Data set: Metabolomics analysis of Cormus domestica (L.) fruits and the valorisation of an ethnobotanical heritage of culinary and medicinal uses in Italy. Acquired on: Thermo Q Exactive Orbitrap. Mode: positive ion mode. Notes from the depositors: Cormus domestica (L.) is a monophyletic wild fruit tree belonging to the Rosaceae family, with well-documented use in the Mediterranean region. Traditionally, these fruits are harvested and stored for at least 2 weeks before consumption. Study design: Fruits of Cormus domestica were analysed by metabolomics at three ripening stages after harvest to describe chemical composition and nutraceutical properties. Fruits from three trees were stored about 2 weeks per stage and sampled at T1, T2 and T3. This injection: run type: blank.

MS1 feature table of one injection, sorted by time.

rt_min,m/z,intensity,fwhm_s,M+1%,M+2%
14.26,112.966,2.3e6,3,-,-
14.26,137.980,1.5e6,1,-,-
14.26,105.954,1.1e6,4,-,-
14.26,108.958,9.3e5,48,-,-
14.26,250.971,6.7e5,60,-,-
14.26,94.955,6.0e5,4,-,-
14.26,244.878,5.8e5,4,-,-
14.26,242.880,5.0e5,3,-,-
14.26,127.035,4.1e5,4,-,-
14.26,113.019,3.8e5,3,-,-
14.26,145.985,3.8e5,4,-,-
14.26,80.939,3.8e5,4,-,-
14.26,152.950,3.6e5,37,-,-
14.26,131.961,3.6e5,4,-,-
14.26,107.960,3.3e5,4,-,-
14.26,130.932,3.2e5,4,-,-
14.26,185.974,3.0e5,4,-,-
14.27,120.981,2.3e6,4,-,-
14.27,135.945,6.0e5,34,-,-
14.27,153.956,3.5e5,28,-,-
14.27,158.977,5.1e5,42,-,-
14.28,150.951,1.4e6,1,-,-
14.28,166.964,1.2e6,1,-,-
14.28,141.951,1.0e6,1,-,-
14.28,189.980,9.9e5,2,-,-
14.28,192.976,3.4e5,3,-,-
14.29,158.963,1.5e6,5,-,-
14.32,148.953,2.2e6,1,-,-
14.32,150.951,9.7e5,1,-,-
14.32,189.980,8.4e5,1,-,-
14.32,171.979,4.1e5,6,-,-
14.33,120.981,2.2e6,10,-,-
14.35,163.940,3.9e5,30,-,-
14.38,148.953,1.4e6,3,-,-
14.38,150.951,6.0e5,3,-,-
14.39,158.963,1.2e6,7,-,-
14.39,168.962,2.8e5,3,-,-
14.50,120.981,1.8e6,4,-,-
14.50,158.963,1.6e6,2,-,-
14.52,158.963,1.0e6,2,-,-
14.53,79.018,3.1e5,10,-,-
14.54,125.986,1.7e6,31,-,-
14.55,158.963,1.3e6,3,-,-
14.58,120.981,1.8e6,3,-,-
14.61,148.976,8.2e5,3,-,-
14.61,120.981,1.9e6,1,-,-
14.65,148.976,9.0e5,10,-,-
14.66,125.986,2.0e6,11,-,-
14.66,148.953,1.7e6,1,-,-
14.70,150.951,6.2e5,3,-,-
14.71,180.979,3.2e5,2,-,-
14.72,126.981,6.2e5,3,-,-
14.72,105.954,5.4e5,2,-,-
14.72,128.979,4.0e5,10,-,-
14.72,94.955,3.1e5,8,-,-
14.72,146.944,2.7e5,7,-,-
14.76,120.981,1.7e6,8,-,-
14.78,125.986,1.8e6,2,-,-
14.81,125.986,1.9e6,3,-,-
14.83,120.981,1.6e6,4,-,-
14.85,148.976,8.6e5,4,-,-
14.88,125.986,1.8e6,4,-,-
14.91,148.976,8.4e5,5,-,-
14.93,125.986,1.8e6,2,-,-
